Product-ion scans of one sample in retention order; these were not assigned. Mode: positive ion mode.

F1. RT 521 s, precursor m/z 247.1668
m/z:
95.023; 124.087; 134.969; 148.089; 166.864; 173.977; 176.028; 184.971; 185.123; 189.112; 206.133; 220.999; 234.999
height:
79; 1000; 93; 169; 103; 114; 100; 65; 186; 107; 86; 97; 138

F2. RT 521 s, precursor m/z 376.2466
m/z:
80.949; 102.094; 110.105; 113.075; 139.038; 153.065; 167.973; 230.007; 232.147; 241.045; 244.210; 255.781; 262.259; 264.112; 265.036; 278.189; 284.291; 316.232; 317.171; 321.247; 324.198; 332.302; 333.305; 337.120; 337.208; 369.918; 376.248
height:
101; 87; 59; 78; 85; 75; 78; 78; 54; 80; 59; 33; 64; 87; 52; 31; 68; 92; 68; 129; 61; 64; 66; 87; 68; 73; 1000

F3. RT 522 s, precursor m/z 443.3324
m/z:
91.056; 97.066; 137.049; 182.130; 184.071; 190.981; 199.028; 208.860; 209.056; 216.973; 226.098; 277.771; 283.171; 308.184; 308.763; 312.261; 320.925; 327.909; 335.225; 353.171; 355.216; 357.231; 359.249; 385.220; 389.231; 397.164; 401.189; 408.773; 417.281; 417.790; 423.288; 440.843; 443.333
height:
116; 95; 135; 80; 98; 149; 127; 98; 182; 262; 105; 40; 80; 109; 84; 95; 142; 153; 109; 109; 109; 116; 138; 69; 98; 98; 73; 113; 98; 113; 47; 98; 1000

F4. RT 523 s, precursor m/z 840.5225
m/z:
80.948; 86.095; 124.997; 133.099; 146.980; 180.952; 184.071; 186.966; 215.141; 244.119; 358.869; 385.011; 417.709; 418.791; 423.196; 464.290; 560.422; 577.523; 599.501; 663.086; 717.407; 723.447; 723.497; 725.448; 739.416; 739.810; 782.551; 783.581; 788.299; 810.274; 810.709; 836.619; 837.546; 837.632; 838.140; 838.635
height:
122; 103; 63; 71; 250; 73; 1000; 59; 69; 92; 84; 65; 59; 57; 74; 92; 63; 246; 67; 63; 63; 73; 135; 57; 78; 69; 86; 113; 71; 63; 71; 179; 103; 137; 82; 99

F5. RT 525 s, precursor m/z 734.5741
m/z:
86.096; 120.079; 124.999; 166.062; 184.072; 185.078; 186.079; 188.107; 195.034; 232.126; 256.822; 311.148; 316.823; 328.927; 351.283; 357.224; 371.014; 394.227; 395.865; 427.173; 466.304; 476.086; 478.337; 502.790; 516.337; 518.741; 563.744; 608.021; 610.325; 672.998; 715.474; 728.465; 730.605; 731.520; 732.551; 734.572
height:
41; 45; 125; 24; 1000; 53; 27; 25; 28; 30; 35; 25; 33; 33; 29; 30; 32; 36; 33; 30; 27; 31; 26; 34; 24; 31; 45; 25; 43; 24; 30; 26; 49; 40; 31; 178

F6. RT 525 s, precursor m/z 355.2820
m/z:
80.951; 95.017; 97.066; 103.058; 111.121; 125.058; 125.094; 125.134; 131.088; 155.033; 184.045; 184.071; 185.080; 230.131; 233.067; 250.978; 253.001; 253.147; 257.125; 266.177; 291.198; 303.177; 325.890; 331.304; 350.690; 355.283
height:
138; 130; 130; 146; 113; 121; 105; 162; 130; 138; 138; 146; 105; 73; 142; 134; 93; 134; 121; 125; 138; 117; 77; 458; 45; 1000

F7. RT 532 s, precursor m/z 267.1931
m/z:
85.101; 109.100; 142.017; 158.968; 163.075; 168.955; 209.078; 209.113; 219.102; 223.980; 233.153; 244.151; 245.061; 267.194
height:
142; 181; 155; 133; 111; 195; 53; 106; 199; 137; 186; 146; 62; 1000

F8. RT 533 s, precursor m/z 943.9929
m/z:
121.061; 184.064; 196.071; 201.161; 217.085; 222.873; 242.117; 285.042; 305.177; 317.126; 369.062; 418.209; 419.315; 427.257; 442.827; 459.144; 462.287; 478.329; 499.187; 505.354; 528.731; 550.507; 632.983; 655.776; 670.120; 677.972; 777.568; 782.590; 783.575; 793.328; 810.620; 823.820; 840.967; 876.487; 941.478; 943.989
height:
121; 124; 101; 138; 138; 101; 168; 134; 154; 97; 128; 168; 138; 94; 94; 91; 107; 279; 114; 164; 107; 104; 91; 124; 111; 101; 104; 141; 161; 114; 97; 114; 107; 107; 144; 1000

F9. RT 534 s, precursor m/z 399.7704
m/z:
86.093; 112.996; 118.996; 123.008; 125.000; 126.002; 136.998; 152.974; 163.013; 165.020; 180.958; 184.072; 246.915; 250.995; 258.001; 258.042; 262.255; 263.253; 295.204; 301.169; 311.293; 321.214; 331.225; 335.188; 339.220; 340.221; 342.216; 357.231; 358.235; 361.274; 370.841; 371.249; 371.768; 377.076; 379.305; 381.318
height:
161; 200; 118; 106; 231; 110; 153; 118; 196; 106; 220; 157; 110; 161; 122; 173; 125; 106; 122; 271; 106; 271; 110; 110; 1000; 125; 129; 521; 141; 153; 133; 157; 220; 177; 110; 133

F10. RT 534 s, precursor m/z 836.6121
m/z:
86.097; 98.986; 125.001; 133.098; 146.981; 164.932; 184.042; 184.072; 192.034; 238.962; 282.045; 317.942; 319.929; 383.215; 478.330; 518.296; 564.918; 577.508; 596.481; 624.059; 649.512; 650.590; 651.596; 654.585; 675.418; 719.120; 744.536; 782.591; 799.522; 810.491; 832.579; 833.482; 833.577; 834.515; 834.601; 836.616
height:
39; 40; 72; 36; 169; 41; 34; 1000; 33; 31; 30; 37; 42; 60; 37; 30; 28; 36; 28; 39; 43; 64; 28; 33; 29; 44; 28; 45; 32; 28; 119; 37; 230; 107; 87; 153

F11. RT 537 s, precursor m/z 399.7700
m/z:
86.095; 111.039; 119.000; 125.001; 130.993; 133.927; 139.009; 157.016; 163.017; 180.961; 181.078; 184.070; 207.204; 235.141; 241.076; 249.132; 259.104; 274.880; 295.193; 299.184; 308.170; 321.202; 321.268; 322.229; 335.191; 337.205; 338.209; 339.216; 340.233; 344.216; 353.182; 357.236; 358.894; 359.244; 369.283; 380.271
height:
119; 192; 155; 448; 119; 123; 151; 160; 201; 128; 183; 763; 119; 132; 224; 160; 142; 137; 114; 114; 119; 352; 137; 402; 279; 187; 155; 1000; 110; 123; 142; 178; 123; 201; 155; 137

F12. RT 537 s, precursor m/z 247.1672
m/z:
95.047; 124.088; 131.000; 137.989; 148.085; 150.090; 163.031; 166.103; 170.106; 187.960; 190.930; 193.123; 203.134; 212.146; 215.019; 221.149; 222.993
height:
141; 1000; 104; 112; 67; 100; 104; 126; 130; 104; 126; 138; 149; 338; 130; 130; 74

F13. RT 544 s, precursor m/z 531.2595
m/z:
146.027; 183.083; 184.073; 187.016; 192.968; 263.046; 274.222; 280.746; 281.246; 309.094; 313.174; 319.111; 339.284; 340.100; 375.173; 391.285; 408.767; 413.323; 416.954; 427.100; 432.226; 447.071; 456.381; 460.964; 461.721; 464.347; 469.259; 478.327; 487.300; 488.293; 488.752; 507.497; 509.287; 528.380; 529.272; 531.259
height:
37; 43; 92; 43; 43; 247; 36; 35; 33; 39; 44; 202; 31; 32; 336; 32; 49; 41; 32; 42; 39; 29; 43; 33; 43; 39; 29; 56; 257; 68; 38; 41; 32; 35; 33; 1000

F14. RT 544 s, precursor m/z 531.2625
m/z:
80.945; 89.062; 105.071; 119.086; 150.970; 163.001; 169.978; 183.101; 184.073; 212.952; 223.128; 243.185; 254.821; 261.073; 263.047; 330.966; 337.184; 337.211; 339.231; 355.223; 371.768; 375.174; 376.175; 422.777; 431.159; 431.236; 432.234; 461.310; 471.159; 471.763; 487.211; 487.295; 488.300; 515.232; 528.293; 531.259
height:
48; 24; 27; 31; 28; 26; 33; 29; 23; 24; 27; 25; 25; 26; 147; 44; 30; 49; 29; 25; 48; 267; 58; 50; 24; 129; 45; 31; 48; 42; 27; 256; 51; 60; 47; 1000

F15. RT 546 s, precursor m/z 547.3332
m/z:
165.072; 263.046; 264.049; 319.109; 320.114; 321.115; 375.172; 376.176; 431.235; 432.234; 487.297; 488.306; 489.305; 509.278; 510.282
height:
31; 436; 62; 504; 60; 39; 889; 291; 390; 85; 1000; 390; 132; 224; 55

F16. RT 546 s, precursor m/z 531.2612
m/z:
80.025; 82.074; 127.998; 132.096; 151.075; 170.930; 173.088; 181.066; 184.078; 211.060; 241.080; 257.242; 263.047; 264.054; 274.103; 319.109; 320.116; 339.229; 361.229; 375.168; 376.173; 392.143; 431.203; 441.038; 450.068; 457.238; 472.939; 477.744; 487.296; 488.295; 488.831; 489.315; 498.732; 515.226; 529.427; 531.261
height:
33; 27; 35; 30; 24; 32; 24; 24; 37; 24; 30; 20; 114; 26; 22; 135; 20; 25; 24; 146; 62; 37; 27; 29; 30; 28; 51; 30; 196; 62; 21; 23; 22; 31; 55; 1000

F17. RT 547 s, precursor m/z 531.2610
m/z:
120.836; 148.121; 173.988; 183.078; 203.184; 237.149; 281.060; 318.047; 319.109; 320.115; 345.154; 357.966; 359.251; 367.147; 375.171; 377.182; 401.292; 408.783; 431.238; 450.306; 455.793; 456.928; 459.958; 487.295; 488.301; 489.251; 493.117; 499.005; 500.485; 501.206; 508.506; 512.281; 515.229; 515.789; 529.266; 531.262
height:
32; 41; 40; 38; 31; 41; 26; 26; 136; 26; 48; 33; 35; 25; 305; 27; 43; 41; 64; 25; 25; 35; 53; 330; 91; 32; 30; 35; 35; 41; 48; 38; 36; 24; 25; 1000

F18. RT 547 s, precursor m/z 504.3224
m/z:
95.085; 162.945; 174.897; 195.014; 257.098; 265.054; 303.189; 319.112; 324.935; 339.134; 339.247; 360.775; 373.991; 375.176; 376.149; 376.172; 380.733; 387.143; 393.125; 401.127; 405.760; 431.243; 432.233; 453.211; 465.908; 472.278; 477.249; 485.400; 485.470; 487.301; 488.303; 496.166; 496.534; 501.403; 501.611; 504.317
height:
116; 103; 110; 120; 106; 147; 106; 558; 151; 110; 154; 110; 127; 616; 110; 134; 123; 137; 137; 120; 147; 209; 192; 281; 130; 127; 113; 113; 116; 1000; 384; 144; 116; 110; 110; 284

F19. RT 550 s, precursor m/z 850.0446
m/z:
146.134; 146.981; 167.939; 184.071; 188.079; 191.118; 207.915; 225.940; 226.917; 234.988; 245.939; 268.937; 277.965; 300.775; 303.071; 322.939; 339.928; 340.282; 346.926; 392.851; 495.028; 516.283; 531.259; 562.988; 599.508; 601.487; 616.166; 632.238; 675.992; 678.947; 761.177; 779.571; 807.999; 809.012; 845.508; 846.534
height:
86; 92; 103; 406; 89; 95; 143; 149; 103; 84; 135; 86; 143; 86; 165; 86; 86; 89; 95; 97; 86; 92; 114; 100; 92; 92; 86; 95; 86; 89; 86; 141; 1000; 351; 103; 157

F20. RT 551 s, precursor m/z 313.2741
m/z:
77.003; 85.102; 99.116; 133.931; 149.057; 165.163; 181.941; 221.226; 239.038; 239.231; 242.102; 256.258; 266.091; 269.874; 271.976; 275.262; 281.135; 289.916; 290.132; 300.134; 301.147; 311.185; 311.262; 311.315; 313.275
height:
21; 64; 50; 30; 39; 56; 14; 38; 41; 34; 50; 35; 84; 29; 34; 70; 66; 54; 43; 45; 40; 33; 59; 85; 1000

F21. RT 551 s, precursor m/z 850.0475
m/z:
97.066; 111.979; 123.118; 127.972; 163.019; 184.072; 216.894; 228.901; 236.959; 238.954; 243.937; 247.931; 295.937; 302.047; 339.007; 342.935; 353.269; 379.126; 411.937; 454.959; 532.265; 561.275; 564.055; 577.522; 583.986; 662.538; 672.836; 675.983; 725.508; 781.932; 785.313; 807.994; 809.001; 837.580; 847.582; 850.044
height:
82; 72; 102; 106; 74; 408; 80; 76; 74; 89; 82; 150; 78; 74; 74; 74; 211; 74; 72; 70; 70; 159; 118; 80; 89; 74; 76; 102; 118; 72; 80; 1000; 269; 80; 78; 359

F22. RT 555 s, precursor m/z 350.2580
m/z:
81.008; 95.087; 99.016; 109.100; 111.140; 112.028; 114.024; 130.998; 145.052; 149.008; 149.091; 175.060; 184.078; 203.122; 207.103; 218.808; 223.047; 231.143; 238.046; 239.238; 240.145; 264.265; 264.896; 290.220; 293.184; 295.193; 299.195; 313.200; 313.284; 315.290; 331.214; 331.254; 332.205; 340.309; 343.291; 350.257
height:
37; 37; 43; 31; 54; 147; 42; 67; 35; 32; 43; 33; 98; 34; 31; 34; 136; 240; 33; 105; 124; 86; 30; 67; 25; 26; 26; 76; 31; 36; 91; 36; 42; 40; 41; 1000

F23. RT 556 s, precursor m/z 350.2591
m/z:
97.081; 109.098; 130.979; 140.989; 143.000; 181.054; 193.032; 194.057; 195.101; 197.087; 206.138; 226.954; 232.075; 235.094; 239.239; 241.077; 242.196; 249.215; 256.255; 264.267; 293.122; 293.170; 295.188; 303.112; 303.143; 308.205; 308.241; 308.974; 309.157; 313.198; 313.273; 315.897; 329.192; 330.186; 331.209; 348.134
height:
981; 623; 849; 604; 830; 660; 660; 641; 641; 528; 434; 811; 434; 528; 717; 679; 359; 453; 528; 1000; 472; 377; 396; 585; 660; 717; 453; 547; 736; 660; 868; 717; 509; 660; 641; 604

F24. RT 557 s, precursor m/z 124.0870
m/z:
84.958; 124.087
height:
36; 1000

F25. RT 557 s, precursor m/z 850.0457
m/z:
80.949; 136.122; 146.980; 149.133; 149.947; 165.948; 173.989; 175.998; 180.975; 184.073; 198.974; 221.946; 238.951; 243.090; 246.916; 266.931; 310.169; 320.912; 339.936; 411.938; 456.199; 478.327; 481.272; 504.342; 506.738; 543.965; 544.035; 565.196; 675.980; 692.120; 695.981; 808.001; 808.087; 809.003; 847.465; 850.054
height:
96; 61; 107; 65; 74; 77; 63; 75; 60; 284; 61; 67; 75; 74; 65; 65; 74; 65; 74; 105; 102; 131; 61; 82; 65; 77; 81; 67; 107; 75; 67; 1000; 65; 355; 61; 196

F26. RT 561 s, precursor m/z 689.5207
m/z:
85.100; 95.084; 123.117; 189.004; 239.241; 241.019; 247.047; 313.274; 314.277; 331.286; 332.291; 346.190; 353.266; 354.271; 355.273; 356.275; 357.744; 358.248; 359.244; 359.745; 360.242; 360.744; 361.240; 361.744; 402.217; 405.218; 406.215; 407.211; 462.244; 479.248; 524.383; 524.885; 525.382; 525.879; 526.383; 686.518
height:
88; 100; 67; 54; 200; 66; 60; 523; 54; 124; 69; 52; 469; 1000; 851; 367; 119; 92; 792; 376; 488; 296; 117; 76; 69; 238; 68; 88; 72; 71; 356; 318; 194; 63; 55; 53

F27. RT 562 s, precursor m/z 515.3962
m/z:
85.101; 95.085; 112.028; 131.000; 149.010; 223.048; 231.143; 240.150; 295.197; 313.205; 314.206; 331.215; 332.216; 350.257; 350.759; 351.263; 351.757; 359.260; 359.767; 387.243; 405.254; 515.395
height:
21; 28; 57; 63; 21; 85; 156; 27; 77; 160; 22; 115; 29; 1000; 445; 125; 40; 49; 37; 68; 40; 130

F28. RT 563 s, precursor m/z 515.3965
m/z:
81.069; 112.028; 131.001; 149.012; 223.049; 231.144; 240.147; 295.192; 296.203; 313.205; 314.201; 331.217; 332.221; 350.258; 350.761; 351.261; 351.766; 352.256; 359.260; 359.762; 387.242; 405.249; 406.263; 515.396
height:
21; 76; 55; 37; 124; 171; 39; 127; 29; 182; 27; 144; 22; 1000; 428; 107; 31; 33; 29; 20; 124; 49; 21; 77

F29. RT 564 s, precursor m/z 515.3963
m/z:
95.084; 112.028; 131.001; 212.136; 223.051; 231.145; 240.147; 295.193; 296.199; 313.207; 313.272; 331.216; 350.258; 350.760; 351.258; 352.251; 352.768; 359.265; 359.765; 360.270; 387.243; 405.255; 515.394
height:
21; 83; 112; 38; 55; 141; 34; 86; 51; 93; 40; 155; 1000; 466; 199; 34; 29; 80; 40; 45; 112; 73; 138

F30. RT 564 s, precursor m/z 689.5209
m/z:
81.071; 83.087; 137.135; 184.074; 239.240; 241.021; 241.130; 313.275; 314.275; 331.284; 353.267; 354.270; 355.274; 356.276; 357.749; 358.247; 359.244; 359.745; 360.246; 360.747; 361.247; 361.743; 379.758; 387.203; 388.211; 405.214; 407.210; 461.235; 463.234; 479.252; 522.880; 523.383; 524.383; 524.883; 525.383; 525.882
height:
63; 44; 50; 40; 142; 84; 80; 327; 71; 114; 466; 1000; 686; 201; 119; 138; 881; 306; 483; 248; 57; 44; 53; 70; 42; 271; 92; 77; 45; 117; 68; 53; 194; 173; 166; 82

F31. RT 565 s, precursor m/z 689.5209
m/z:
95.086; 172.993; 184.074; 239.235; 240.131; 241.025; 313.275; 314.274; 331.288; 353.268; 354.270; 355.272; 356.271; 357.746; 358.252; 358.741; 359.241; 359.741; 360.242; 360.747; 361.248; 364.199; 379.766; 389.203; 402.208; 405.213; 406.215; 407.197; 461.248; 463.238; 479.258; 523.386; 524.384; 524.883; 525.381; 525.884
height:
137; 63; 69; 301; 83; 90; 469; 84; 211; 602; 1000; 580; 299; 80; 80; 63; 953; 379; 672; 218; 111; 80; 98; 67; 77; 317; 118; 73; 151; 61; 102; 66; 688; 237; 169; 185

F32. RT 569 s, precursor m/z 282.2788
m/z:
81.070; 83.085; 85.102; 86.977; 93.070; 99.080; 107.085; 109.098; 116.971; 135.115; 142.119; 153.126; 163.146; 198.182; 199.793; 209.208; 212.198; 215.028; 237.219; 243.137; 247.246; 265.249; 282.283
height:
189; 391; 118; 172; 143; 156; 126; 147; 101; 244; 353; 189; 101; 109; 181; 160; 139; 105; 101; 164; 143; 122; 1000

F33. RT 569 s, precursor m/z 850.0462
m/z:
124.995; 179.034; 184.069; 200.960; 210.970; 226.909; 234.904; 243.942; 249.885; 277.968; 318.030; 367.067; 388.854; 419.261; 431.942; 459.295; 467.252; 478.331; 500.324; 503.362; 506.346; 543.954; 566.941; 595.260; 656.966; 672.371; 781.541; 782.593; 807.663; 807.932; 807.998; 808.991; 828.822; 846.974; 847.541; 850.041
height:
110; 66; 252; 59; 82; 59; 59; 59; 87; 128; 60; 87; 57; 59; 60; 59; 57; 197; 62; 60; 68; 59; 75; 59; 78; 68; 60; 73; 75; 85; 1000; 123; 94; 94; 68; 174

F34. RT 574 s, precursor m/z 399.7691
m/z:
86.096; 111.080; 125.003; 151.036; 159.046; 184.072; 184.979; 186.071; 195.032; 197.012; 199.076; 210.010; 225.051; 225.153; 251.249; 252.044; 264.269; 266.103; 274.019; 274.917; 314.176; 317.175; 317.318; 318.123; 319.200; 333.203; 339.181; 339.220; 357.232; 359.242; 371.260; 381.245; 389.263; 390.282; 397.286; 398.261
height:
396; 105; 124; 124; 149; 505; 84; 105; 99; 99; 93; 96; 108; 115; 102; 130; 87; 90; 105; 93; 84; 87; 105; 127; 142; 121; 105; 1000; 446; 118; 90; 96; 146; 102; 111; 90

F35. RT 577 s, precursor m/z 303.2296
m/z:
83.088; 111.122; 135.085; 185.884; 199.930; 203.878; 216.101; 259.260; 265.112; 291.113; 303.233
height:
84; 48; 65; 18; 30; 27; 56; 71; 26; 27; 1000

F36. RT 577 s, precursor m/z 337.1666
m/z:
116.948; 116.984; 131.000; 141.045; 150.985; 152.066; 153.992; 156.996; 157.016; 168.976; 169.014; 171.997; 174.981; 185.009; 187.005; 189.005; 190.999; 193.076; 199.030; 201.001; 203.022; 207.019; 209.088; 213.029; 224.131; 225.049; 229.039; 230.049; 239.026; 253.072; 282.114; 295.116; 319.199; 335.059; 335.153; 337.168
height:
47; 54; 90; 50; 51; 46; 65; 48; 90; 47; 69; 63; 55; 245; 101; 160; 142; 61; 83; 84; 50; 55; 47; 50; 50; 73; 72; 46; 72; 52; 55; 61; 61; 55; 94; 1000

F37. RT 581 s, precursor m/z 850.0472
m/z:
79.057; 111.116; 146.982; 155.982; 164.017; 171.996; 182.967; 184.074; 185.083; 227.930; 228.911; 231.093; 245.935; 247.234; 277.967; 277.997; 306.982; 319.927; 371.964; 478.332; 504.350; 564.367; 579.533; 589.068; 603.450; 635.990; 641.984; 655.971; 688.362; 695.994; 737.063; 807.847; 807.991; 809.003; 834.574; 850.049
height:
105; 105; 97; 126; 97; 94; 113; 1000; 108; 228; 129; 92; 84; 89; 92; 84; 113; 102; 144; 197; 244; 94; 94; 118; 92; 223; 97; 134; 105; 105; 105; 136; 992; 252; 87; 467

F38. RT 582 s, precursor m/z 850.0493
m/z:
104.110; 146.982; 173.994; 182.910; 184.073; 199.042; 212.159; 226.964; 227.929; 245.938; 255.026; 275.962; 276.017; 319.931; 330.167; 340.926; 379.028; 478.333; 480.340; 575.509; 599.502; 664.832; 669.489; 675.994; 726.559; 782.579; 783.614; 793.577; 807.998; 808.568; 809.024; 810.002; 815.381; 846.427; 846.642; 850.054
height:
48; 118; 45; 46; 204; 51; 65; 51; 88; 51; 88; 45; 58; 66; 43; 59; 61; 58; 61; 43; 74; 46; 51; 113; 55; 52; 59; 49; 1000; 48; 92; 53; 43; 46; 49; 210

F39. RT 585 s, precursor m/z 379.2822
m/z:
80.947; 85.106; 89.058; 102.088; 151.144; 196.952; 236.242; 285.887; 319.120; 321.141; 324.856; 334.297; 337.171; 346.126; 354.818; 355.757; 355.901; 356.996; 357.193; 358.876; 359.296; 377.227; 379.280
height:
61; 66; 109; 55; 66; 52; 50; 70; 84; 45; 64; 50; 82; 41; 64; 61; 41; 57; 52; 52; 64; 84; 1000

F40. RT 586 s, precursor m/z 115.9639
m/z:
92.950; 115.963
height:
162; 1000

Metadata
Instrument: maXis 4G
Study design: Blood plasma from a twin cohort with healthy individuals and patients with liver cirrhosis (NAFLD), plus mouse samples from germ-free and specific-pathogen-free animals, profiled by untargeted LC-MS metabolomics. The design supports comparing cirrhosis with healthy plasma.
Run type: blank
Title: Nobel twin study blood plasma
Accession: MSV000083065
